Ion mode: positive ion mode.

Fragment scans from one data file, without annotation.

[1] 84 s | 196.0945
196.0945 999

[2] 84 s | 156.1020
156.1020 999

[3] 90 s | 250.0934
250.0934 999

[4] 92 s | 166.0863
166.0863 999

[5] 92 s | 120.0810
120.0810 999

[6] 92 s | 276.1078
276.1079 999

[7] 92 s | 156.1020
156.1020 999

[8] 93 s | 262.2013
262.2014 999

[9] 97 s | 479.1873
479.1873 999

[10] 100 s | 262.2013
262.2013 999

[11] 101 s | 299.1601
299.1601 999

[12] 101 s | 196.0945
196.0945 999

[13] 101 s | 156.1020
156.1020 999

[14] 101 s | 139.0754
139.0754 999

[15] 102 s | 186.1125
185.1148 71
186.1124 999

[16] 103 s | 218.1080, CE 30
54.5262 11
55.9351 7
176.9844 9
218.1081 999

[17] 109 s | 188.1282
187.1263 999
188.1282 958

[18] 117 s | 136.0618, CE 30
55.9351 34
62.9093 14
62.9681 15
67.9735 15
72.9377 29
88.0222 20
91.0548 20
94.8995 21
108.9583 17
113.9638 25
119.0351 26
122.9696 19
124.8956 15
130.9669 18
131.9745 17
136.0618 999

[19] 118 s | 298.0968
298.0968 999

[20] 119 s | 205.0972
205.0972 999

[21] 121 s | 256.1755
256.1755 999

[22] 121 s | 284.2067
284.2068 999

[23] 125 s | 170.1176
170.1176 999

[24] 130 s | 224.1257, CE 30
61.0345 55
101.8684 52
116.9664 377
127.0690 54
139.9822 220
142.9820 180
153.9591 67
155.9748 325
156.9975 999
159.0130 112
165.0544 59
177.9563 204
182.0287 51
197.0288 319
199.0444 743
200.9725 250
201.0601 196
224.1256 800

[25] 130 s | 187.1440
187.1440 999

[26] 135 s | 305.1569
305.1568 999

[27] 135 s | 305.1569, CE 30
51.0410 6
53.9615 5
54.0261 5
57.0805 5
73.0851 6
125.0573 6
185.7898 6
209.2060 7
215.9012 9
215.9025 8
226.8938 7
226.9889 5
227.8947 10
243.1315 6
253.8806 22
281.2104 7
301.8750 6
305.1568 999

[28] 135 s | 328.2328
328.2328 999

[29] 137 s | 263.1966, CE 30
59.9312 111
72.9377 105
103.1365 91
105.9448 93
107.0222 100
165.0903 164
197.8904 123
200.1277 165
208.8825 178
215.9008 150
220.1350 96
226.8934 999
244.2433 95

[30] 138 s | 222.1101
222.1102 999

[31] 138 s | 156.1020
156.1020 999

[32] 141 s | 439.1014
439.1014 999

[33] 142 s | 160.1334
160.1332 999

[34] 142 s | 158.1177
158.1177 999

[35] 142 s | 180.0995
180.0995 999

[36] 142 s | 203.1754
199.1806 114
203.1754 999

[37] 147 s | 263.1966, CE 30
51.0317 80
62.9386 84
70.9474 86
120.0804 87
122.0019 81
140.1068 79
148.8389 79
165.0910 105
180.8880 156
182.1175 95
197.8911 135
198.8980 111
200.1281 188
208.8825 153
215.9014 188
226.8933 999
238.9159 77
253.7301 89

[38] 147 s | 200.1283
196.1333 612
200.1283 999

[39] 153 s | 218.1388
214.1438 210
218.1387 999

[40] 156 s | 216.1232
215.1255 297
216.1231 999

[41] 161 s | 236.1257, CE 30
56.0502 100
59.0500 49
60.0204 54
98.0145 56
104.0710 344
104.9459 48
106.9939 51
115.9167 50
132.0652 50
133.1043 53
138.0788 49
150.8098 54
156.1396 49
171.1199 66
171.8433 49
190.1160 51
233.1675 54
236.1256 999

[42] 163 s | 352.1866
352.1866 999

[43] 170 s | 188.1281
188.1281 999

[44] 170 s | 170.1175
170.1175 999

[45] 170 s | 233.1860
233.1859 999

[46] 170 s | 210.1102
210.1102 999

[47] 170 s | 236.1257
236.1257 999

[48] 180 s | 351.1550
351.1551 999

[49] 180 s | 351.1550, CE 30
68.0632 353
70.9958 334
130.0651 999
131.0670 329
140.0031 310
155.9261 302
243.8109 311
244.2013 313
297.0229 436

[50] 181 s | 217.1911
217.1911 999

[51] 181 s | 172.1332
172.1332 999

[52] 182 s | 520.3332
520.3331 999

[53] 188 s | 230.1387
230.1387 999

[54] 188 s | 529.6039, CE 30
110.9471 401
121.9488 375
129.1025 999
131.0816 664
141.1125 430
152.8254 396
159.0764 436
209.1800 390
213.0886 368
219.0481 395
227.2789 373
235.1876 417
243.1485 382
331.0677 390
459.7986 418
468.1566 449
504.9388 431
523.5993 505

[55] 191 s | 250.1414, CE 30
71.9156 31
84.0449 66
100.8897 31
108.1104 32
114.9707 32
142.9660 40
161.0959 73
162.0994 88
187.7830 31
204.0802 36
209.2068 34
226.9275 39
226.9288 33
226.9541 52
229.7457 30
244.9057 31
244.9391 34
250.1412 999

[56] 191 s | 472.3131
472.3131 999

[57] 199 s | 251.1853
249.1850 222
251.1853 999

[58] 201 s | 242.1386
242.1386 999

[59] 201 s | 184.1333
184.1333 999

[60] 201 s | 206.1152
206.1152 999

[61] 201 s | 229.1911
229.1911 999

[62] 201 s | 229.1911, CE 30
55.9363 316
56.9960 326
63.9590 357
93.0703 414
98.0306 337
106.9964 336
120.9749 330
121.1013 999
139.1117 439
144.9611 733
149.0960 650
149.1400 324
166.1569 318
167.1068 605
176.0410 342
177.9220 316
184.1333 953
209.2059 360

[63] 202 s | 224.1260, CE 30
51.9828 64
69.9272 62
116.9665 346
139.9822 229
142.9818 141
153.9588 84
155.9745 310
156.9975 682
177.9563 250
185.0286 60
197.0290 220
199.0444 467
200.9723 349
201.0599 149
224.1259 999

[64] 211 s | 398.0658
396.0707 60
398.0659 999

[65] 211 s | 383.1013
383.1013 999

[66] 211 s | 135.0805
135.0805 999

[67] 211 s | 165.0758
163.0755 79
165.0758 999

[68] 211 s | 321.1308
321.1308 999

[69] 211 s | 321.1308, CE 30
80.2811 11
321.1306 999

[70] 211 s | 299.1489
299.1489 999

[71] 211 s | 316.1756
316.1757 999

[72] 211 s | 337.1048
337.1048 999

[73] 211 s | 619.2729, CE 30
321.1307 999

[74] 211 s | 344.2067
344.2067 999
